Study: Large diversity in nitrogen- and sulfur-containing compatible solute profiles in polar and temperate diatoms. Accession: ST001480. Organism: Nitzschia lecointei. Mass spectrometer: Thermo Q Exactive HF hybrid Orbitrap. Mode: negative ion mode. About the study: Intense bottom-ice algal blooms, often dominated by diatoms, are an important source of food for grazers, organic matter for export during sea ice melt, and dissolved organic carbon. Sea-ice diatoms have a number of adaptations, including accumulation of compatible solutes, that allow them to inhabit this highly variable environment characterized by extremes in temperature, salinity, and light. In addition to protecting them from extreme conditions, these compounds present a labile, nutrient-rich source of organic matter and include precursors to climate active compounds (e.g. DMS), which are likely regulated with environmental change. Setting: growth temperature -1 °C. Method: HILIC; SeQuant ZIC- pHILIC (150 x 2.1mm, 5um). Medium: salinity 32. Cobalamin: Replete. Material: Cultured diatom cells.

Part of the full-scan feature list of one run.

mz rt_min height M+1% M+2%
69.008 15.56 2.5e5 - -
152.046 15.56 2.1e5 - -
166.062 15.56 1.9e5 - -
200.094 15.56 1.9e5 - -
190.073 15.56 1.8e5 - -
96.056 15.56 1.8e5 - -
134.071 15.56 1.7e5 - -
84.008 15.56 1.7e5 - -
146.035 15.56 1.7e5 - -
140.046 15.56 1.5e5 - -
127.050 15.56 1.3e5 - -
76.987 15.56 1.1e5 - -
61.002 15.58 7.2e5 - -
131.035 15.58 7.2e5 - -
150.066 15.58 6.8e5 - -
124.051 15.58 5.4e5 - -
133.051 15.58 5.3e5 - -
159.067 15.58 5.1e5 - -
95.024 15.58 5.0e5 - -
175.062 15.58 4.9e5 - -
111.055 15.58 4.7e5 - -
108.019 15.58 4.4e5 - -
121.040 15.58 4.1e5 - -
144.056 15.58 3.3e5 - -
216.089 15.58 2.6e5 - -
172.062 15.58 2.5e5 - -
164.046 15.58 2.3e5 - -
161.046 15.58 2.3e5 - -
173.083 15.58 2.2e5 - -
173.046 15.58 2.2e5 - -
84.019 15.58 2.1e5 - -
120.019 15.58 1.7e5 - -
150.030 15.58 1.7e5 - -
201.078 15.58 1.6e5 - -
98.035 15.58 1.6e5 - -
164.082 15.58 1.3e5 - -
114.935 15.58 1.1e5 - -
60.967 15.66 6.5e5 - -
60.957 15.66 3.3e5 - -
61.027 15.66 2.6e5 - -
227.494 15.67 2.2e5 - -
91.021 15.67 1.7e5 - -
176.932 15.67 1.6e5 - -
171.012 15.67 1.3e5 - -
121.029 15.69 2.6e5 - -
152.917 15.69 1.3e5 - -
72.008 15.69 1.2e5 - -
61.005 15.70 2.4e5 - -
115.039 15.70 1.3e5 - -
101.060 15.70 1.2e5 - -
61.017 15.72 3.5e5 - -
107.024 15.73 6.4e5 - -
82.040 15.73 6.2e5 - -
95.024 15.73 5.6e5 - -
108.019 15.73 5.1e5 - -
123.055 15.73 5.1e5 - -
133.051 15.73 5.0e5 - -
150.066 15.73 5.0e5 - -
65.997 15.73 4.7e5 - -
110.035 15.73 4.6e5 - -
125.035 15.73 4.4e5 - -
121.040 15.73 4.4e5 - -
157.051 15.73 4.4e5 - -
97.040 15.73 3.9e5 - -
111.055 15.73 3.6e5 - -
99.019 15.73 3.6e5 - -
137.035 15.73 3.1e5 - -
93.008 15.73 3.0e5 - -
67.029 15.73 3.0e5 - -
173.046 15.73 2.4e5 - -
152.046 15.73 2.1e5 - -
150.030 15.73 2.1e5 - -
113.035 15.73 2.1e5 - -
166.062 15.73 2.0e5 - -
184.063 15.73 1.8e5 - -
227.490 15.73 1.6e5 - -
84.019 15.73 1.5e5 - -
94.029 15.73 1.4e5 - -
96.969 15.73 1.1e5 - -
98.035 15.73 1.0e5 - -
127.050 15.77 1.3e5 - -
112.039 15.77 1.1e5 - -
209.030 15.78 1.4e5 - -
60.974 15.80 2.1e5 - -
161.083 15.80 1.2e5 - -
178.061 15.80 9.3e4 - -
112.984 15.81 9.1e4 - -
100.039 15.83 1.7e5 - -
61.002 15.84 5.4e5 - -
60.967 15.86 6.9e5 - -
198.078 15.86 2.4e5 - -
156.056 15.86 1.3e5 - -
87.044 15.86 1.0e5 - -
114.055 15.86 8.7e4 - -
60.957 15.88 3.4e5 - -
172.062 15.89 2.6e5 - -
135.055 15.89 1.9e5 - -
108.056 15.89 1.3e5 - -
114.935 15.91 1.3e5 - -
130.040 15.92 7.1e5 - -
